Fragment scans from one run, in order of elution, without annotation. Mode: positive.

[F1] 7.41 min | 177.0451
77.038 999
79.053 258
89.039 630
91.055 631
93.069 342
103.054 634
105.071 373
117.034 549
121.065 311
131.051 452

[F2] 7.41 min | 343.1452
79.054 171
93.070 467
103.053 110
121.101 380
131.049 162
149.096 999
159.048 226
175.035 98
177.054 743
178.059 155

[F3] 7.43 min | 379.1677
81.070 79
93.069 78
121.065 220
149.060 999
150.066 146
159.044 51
167.068 125
177.054 595
178.059 73
195.062 106

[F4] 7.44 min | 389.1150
117.032 43
121.064 62
145.031 110
149.060 164
150.063 52
177.056 999
178.059 75
195.066 120

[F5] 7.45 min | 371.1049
137.061 160
145.027 156
167.071 90
175.039 416
177.056 999
178.060 145
219.083 87
247.063 82
281.142 80
296.338 81

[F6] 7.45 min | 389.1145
121.066 66
137.063 50
145.028 134
149.060 138
177.055 999
178.059 115
195.066 102

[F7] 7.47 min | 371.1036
109.101 93
137.060 153
145.031 183
159.045 112
175.039 432
177.055 999
178.055 134
213.127 97
279.098 101
307.111 92

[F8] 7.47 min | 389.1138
121.065 55
145.028 118
149.060 127
177.054 999
178.060 84
195.064 118

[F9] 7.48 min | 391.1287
145.030 70
149.061 95
151.077 63
177.055 999
178.058 233
179.061 77
195.065 147
196.067 96

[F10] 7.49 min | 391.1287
145.029 108
149.059 90
151.074 48
161.058 40
177.054 999
178.060 129
179.068 74
195.064 107

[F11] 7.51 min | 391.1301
81.068 63
145.028 152
149.060 82
151.074 59
177.055 999
178.061 120
179.073 111
195.067 182
197.089 46

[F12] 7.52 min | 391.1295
133.066 44
135.077 45
145.032 90
149.058 116
151.075 100
161.056 133
177.055 999
178.059 142
179.072 99
195.065 157

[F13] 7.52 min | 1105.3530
177.054 291
179.072 146
195.065 559
197.081 329
341.124 107
373.131 239
389.126 96
391.139 999
392.143 276
553.190 271

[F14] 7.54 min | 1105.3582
177.055 257
179.073 83
195.066 386
197.082 390
341.122 79
373.129 259
391.138 999
392.138 231
553.189 294
554.189 126

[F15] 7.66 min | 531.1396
145.028 45
163.040 131
177.054 999
178.056 134

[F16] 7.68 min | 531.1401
145.028 47
163.041 120
177.055 999
178.057 117

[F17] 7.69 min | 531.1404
145.031 48
163.041 133
177.055 999
178.057 118

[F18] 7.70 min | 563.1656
71.046 80
85.029 65
129.054 48
177.048 50
255.066 999
256.074 166
417.122 298
418.111 99

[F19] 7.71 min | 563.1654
85.030 101
255.065 999
256.077 107
417.117 287
417.228 42
418.115 83

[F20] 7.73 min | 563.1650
85.026 67
177.053 78
255.065 999
256.070 175
417.107 228
418.142 57

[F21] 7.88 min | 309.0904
135.048 62
145.028 104
163.039 999
164.047 106

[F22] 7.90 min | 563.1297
177.056 115
255.066 999
256.071 125
431.100 71

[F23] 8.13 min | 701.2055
163.040 999
164.046 94
177.053 155
178.057 56
179.072 169
181.051 101
197.083 61
307.084 64
325.093 232
326.089 103

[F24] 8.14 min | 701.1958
163.040 999
164.043 125
177.054 121
179.073 157
181.049 100
197.081 42
325.092 229
326.097 63

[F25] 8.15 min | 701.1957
163.039 999
164.045 56
177.056 99
179.071 136
181.050 97
307.079 53
325.089 182

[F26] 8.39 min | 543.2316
123.117 135
149.061 121
169.122 539
177.055 999
178.059 96
195.065 220
327.159 146
345.169 667
346.173 148
363.176 117

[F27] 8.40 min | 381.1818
81.071 122
95.086 150
121.064 221
123.115 409
149.060 701
159.042 125
169.124 279
177.055 999
178.057 142
195.068 146

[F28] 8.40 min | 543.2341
123.116 113
149.059 165
169.122 539
177.054 999
178.059 101
195.066 191
327.159 130
345.170 586
346.174 154
363.177 104

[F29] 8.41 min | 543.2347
123.118 102
149.059 156
169.123 579
177.055 999
178.058 97
195.066 222
327.163 129
345.171 604
346.175 112
363.180 113

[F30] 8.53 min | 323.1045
71.048 52
81.067 76
95.093 48
117.036 48
119.084 55
127.112 57
145.029 283
163.043 58
177.054 999
178.058 122

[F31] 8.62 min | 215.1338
117.071 179
131.085 638
141.071 288
143.086 398
145.101 258
155.085 999
156.087 136
159.080 112
171.117 168
197.131 127

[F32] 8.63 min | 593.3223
197.132 68
215.143 999
216.146 139
233.157 151
243.138 180
261.149 454
262.155 94
279.161 275
280.160 61

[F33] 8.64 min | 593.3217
197.129 47
215.143 999
216.147 143
233.156 126
243.137 151
261.149 429
262.148 72
279.159 240
280.161 47

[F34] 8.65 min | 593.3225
197.132 84
215.144 999
216.147 159
233.153 147
243.138 163
244.144 48
261.149 460
262.152 115
279.159 328

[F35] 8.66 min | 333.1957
71.049 145
127.111 599
149.069 86
187.072 90
229.117 93
229.176 105
257.150 763
258.160 185
315.196 999
316.200 227

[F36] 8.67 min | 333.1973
71.049 158
109.102 103
127.110 450
131.051 115
189.088 146
257.154 669
258.163 161
315.195 999
316.199 264
333.201 113

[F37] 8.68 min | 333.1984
71.050 214
109.100 181
127.113 486
131.046 103
131.090 77
149.058 100
257.155 925
258.159 196
315.199 999
316.200 264

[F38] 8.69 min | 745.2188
118.983 55
147.044 62
163.033 51
207.064 999
208.071 108
225.083 49
323.111 64
369.118 115
465.156 52

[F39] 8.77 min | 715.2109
163.038 242
164.051 45
177.056 999
178.066 68
179.068 233
195.064 49
339.111 271
359.137 44

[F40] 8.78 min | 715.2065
145.030 63
163.037 149
177.055 999
178.062 119
179.071 123
339.106 219

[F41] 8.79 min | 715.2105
163.040 146
177.055 999
178.058 114
179.068 126
339.111 204

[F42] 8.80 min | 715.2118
163.040 106
177.055 999
178.057 133
179.072 112
339.110 177

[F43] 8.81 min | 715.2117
163.040 137
177.055 999
178.060 81
179.070 98
339.106 147

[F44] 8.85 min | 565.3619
111.078 40
145.102 79
201.165 155
219.174 215
247.169 999
248.172 126
249.172 49
265.182 90

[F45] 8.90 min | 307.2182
71.048 220
107.049 304
119.085 203
121.066 999
121.099 292
127.112 217
147.080 508
159.079 477
161.096 574
163.038 278

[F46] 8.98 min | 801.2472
163.040 291
177.055 999
178.058 105
181.048 42
309.089 45
323.115 90
461.151 100
501.138 119
647.192 41

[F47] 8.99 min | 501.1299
145.028 103
163.040 177
163.091 47
177.056 999
177.111 44
178.054 101
255.069 303
255.262 45
256.061 44
273.243 45

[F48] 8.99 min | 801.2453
163.039 387
164.042 49
177.055 999
178.058 141
305.103 45
309.104 58
323.111 109
461.146 96
501.132 90
647.215 51

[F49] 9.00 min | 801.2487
163.041 361
164.044 41
177.055 999
178.061 96
303.093 68
307.079 42
323.116 77
461.144 111
501.134 73
647.187 86

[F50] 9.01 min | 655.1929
163.039 163
177.055 999
178.057 133
181.049 40
339.108 42

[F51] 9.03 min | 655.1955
163.037 196
177.055 999
178.058 137
179.057 52
181.058 56
339.107 107

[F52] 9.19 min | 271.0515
119.050 65
153.020 114
226.059 50
254.058 906
255.061 320
256.064 47
269.081 999

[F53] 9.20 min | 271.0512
119.049 79
145.029 43
153.018 267
199.080 40
226.063 56
254.059 902
255.063 295
256.072 45
269.080 999

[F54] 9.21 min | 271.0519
67.018 66
119.048 206
145.027 78
153.018 611
154.024 65
199.083 85
226.061 85
254.056 887
255.064 355
269.079 999

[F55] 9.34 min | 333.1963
69.071 102
71.047 117
127.113 120
147.043 94
175.073 157
187.078 171
189.090 115
297.177 112
315.193 999
316.198 213

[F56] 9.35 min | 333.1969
71.048 112
119.084 80
127.113 288
147.041 99
188.082 119
241.118 112
297.183 178
315.195 999
316.200 297
317.199 86

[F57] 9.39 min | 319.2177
71.048 391
105.071 876
127.112 465
131.087 582
133.101 425
143.086 487
145.101 775
171.117 368
187.149 999
199.151 347

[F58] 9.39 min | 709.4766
255.211 135
273.222 599
274.225 102
301.216 999
302.220 189
319.227 856
320.231 177
337.237 48

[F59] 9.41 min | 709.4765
255.212 133
273.222 570
274.225 103
301.216 999
302.220 198
319.227 836
320.231 170

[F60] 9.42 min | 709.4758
255.211 149
273.221 577
274.224 112
301.216 999
302.220 198
319.227 838
320.231 168

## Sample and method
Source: Eremophila cuneifolia
Instrument: micrOTOF-Q II
Study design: Leaf extracts of 291 species and subspecies of the plant tribe Myoporeae, mainly Eremophila, were profiled by untargeted LC-MS/MS to build a molecular network of chemical diversity. Samples are grouped by phylogenetic clade, leaf traits, pollination, distribution and traditional use. Pooled QC samples are included.
Setting: eremean
Phylogenetic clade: h11
Material: leaf extract
Dataset: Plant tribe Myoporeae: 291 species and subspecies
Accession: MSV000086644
